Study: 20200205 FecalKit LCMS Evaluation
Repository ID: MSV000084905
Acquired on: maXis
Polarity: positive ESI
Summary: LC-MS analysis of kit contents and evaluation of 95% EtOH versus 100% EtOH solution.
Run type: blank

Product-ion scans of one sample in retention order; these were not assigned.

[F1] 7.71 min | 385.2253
80.9160:103
97.0722:181
122.0407:120
141.0677:129
302.1974:106
338.3266:138
339.3369:174
383.1958:160
383.2716:289
385.2283:999

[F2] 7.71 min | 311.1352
83.0519:345
97.0735:841
114.0647:385
149.1087:432
163.1290:450
165.1430:356
293.2715:999
294.2744:531
309.1528:374
311.1313:695

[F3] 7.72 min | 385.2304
103.0145:409
123.0174:504
135.0565:418
150.0844:418
152.0934:476
237.0885:476
267.1193:418
278.1344:466
338.3364:999
339.3329:542

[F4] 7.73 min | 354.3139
99.0334:230
113.0491:208
160.1053:111
183.1344:104
195.0765:102
234.9071:114
295.2677:194
313.2769:213
331.2933:999
332.2892:241

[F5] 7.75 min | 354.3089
111.0888:201
117.0452:166
141.0859:169
147.0659:146
167.1124:146
269.2149:146
313.2753:385
331.2954:999
333.3052:146
354.3099:184

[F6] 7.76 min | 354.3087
80.9162:126
101.0131:289
103.0319:143
113.0507:184
131.0618:161
147.0567:131
295.2629:131
313.2852:382
331.2980:999
354.3114:237

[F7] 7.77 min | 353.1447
99.0337:559
111.0878:259
113.0522:226
131.0654:233
293.1575:181
313.2788:453
314.2699:207
331.2898:999
332.2987:184
351.1659:307

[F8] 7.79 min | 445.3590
157.9764:173
179.0184:163
196.8539:189
297.1581:154
311.1150:157
343.8239:154
393.2157:154
426.9670:170
443.2468:323
445.3620:999

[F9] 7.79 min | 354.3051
101.0133:150
101.0477:116
107.0550:139
113.0499:141
191.0947:106
209.0738:99
295.2704:213
296.2675:95
313.2812:187
331.2947:999

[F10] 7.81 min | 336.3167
83.0556:396
97.0734:275
107.0568:205
109.0734:411
128.0805:272
153.1019:208
301.2770:316
319.2863:999
320.2956:331
336.3195:939

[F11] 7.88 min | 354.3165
99.0342:112
101.0138:133
111.0888:107
131.0622:109
295.2701:130
296.2690:112
313.2848:566
314.2839:198
331.2947:999
332.3041:152

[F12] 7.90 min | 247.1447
124.0610:999
125.0630:128
148.0627:43
165.0930:49
189.0983:44
203.1167:22
206.1227:54

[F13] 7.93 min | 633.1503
132.9677:75
191.0778:73
300.0678:81
375.0153:82
385.2247:75
420.7477:77
446.1363:84
577.3124:75
586.3193:79
633.1483:999

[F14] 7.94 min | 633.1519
80.9151:40
80.9996:26
163.0551:25
190.9057:26
309.1147:24
311.2811:24
311.3037:27
355.0586:23
372.0899:34
633.1497:999

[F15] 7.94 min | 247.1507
80.9174:39
124.0607:999
125.0638:105
148.0648:190
165.0943:32
186.1175:30
189.0901:29
206.1233:75
233.1406:28
247.1530:219

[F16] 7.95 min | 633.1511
190.9840:12
208.0144:15
224.0508:16
225.0527:13
373.0877:21
447.1257:14
578.3470:14
631.4993:22
631.5637:14
633.1506:999

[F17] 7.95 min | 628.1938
207.0145:289
223.0480:820
281.0366:526
299.0533:506
341.0058:289
355.0629:724
356.0655:317
371.0901:999
372.0925:528
445.1122:311

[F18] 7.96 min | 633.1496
167.0361:9
225.0407:10
226.8624:9
281.0394:10
283.0322:13
356.0618:15
371.0936:24
372.0868:9
373.1019:29
633.1501:999

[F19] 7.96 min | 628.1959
207.0168:583
223.0494:792
266.9852:519
281.0379:443
284.9954:375
299.0497:441
355.0607:738
356.0615:312
371.0919:999
445.1192:326

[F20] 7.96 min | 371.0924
91.0292:155
179.0748:158
266.9897:344
268.9776:162
285.0022:296
332.3050:165
355.0584:999
356.0628:207
358.0686:196
369.1814:200

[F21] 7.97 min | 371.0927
158.9436:198
252.9530:236
254.9015:222
267.9903:280
284.9978:346
355.0645:999
356.0614:462
357.0463:277
357.0708:212
358.0569:192

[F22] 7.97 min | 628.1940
207.0159:244
223.0489:500
266.9817:468
281.0351:479
285.9990:276
355.0613:544
356.0671:293
371.0949:999
372.0922:685
445.1079:376

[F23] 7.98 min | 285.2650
80.9188:186
83.0176:139
103.0528:164
125.1098:139
157.0664:153
163.1365:117
201.0362:109
209.1748:111
283.2589:128
285.2670:999

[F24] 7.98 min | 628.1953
223.0460:507
242.8324:386
266.9859:999
281.0373:660
282.0354:418
297.0715:338
355.0624:555
371.0933:893
372.0901:634
373.0968:624

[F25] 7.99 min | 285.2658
80.9174:219
84.0193:128
85.0722:153
89.0304:167
95.0552:236
97.0734:148
103.0483:210
133.0723:136
265.2359:156
285.2669:999

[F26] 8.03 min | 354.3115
94.9883:231
99.0356:254
104.0310:178
135.0533:187
193.0643:196
295.2718:500
314.2835:263
331.2928:999
332.2997:473
354.3140:973

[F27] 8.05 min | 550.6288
80.9134:97
124.9958:72
214.9720:69
307.2146:74
407.2401:65
431.1465:63
453.6743:76
459.2961:63
547.3218:63
550.6252:999

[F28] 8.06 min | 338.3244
81.0388:291
86.0321:286
95.0567:326
111.0886:321
191.1583:326
240.2258:286
256.2483:959
319.1773:301
321.3055:999
322.3008:331

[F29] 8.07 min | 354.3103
94.9857:126
131.0642:181
179.0840:91
295.2813:141
313.2838:370
314.2804:106
331.2925:999
332.2994:169
333.2898:92
354.3075:770

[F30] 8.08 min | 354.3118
76.9714:79
99.0356:165
101.0122:79
113.0496:106
135.0604:85
137.0336:127
313.2831:250
331.2930:999
332.2968:166
354.3090:434
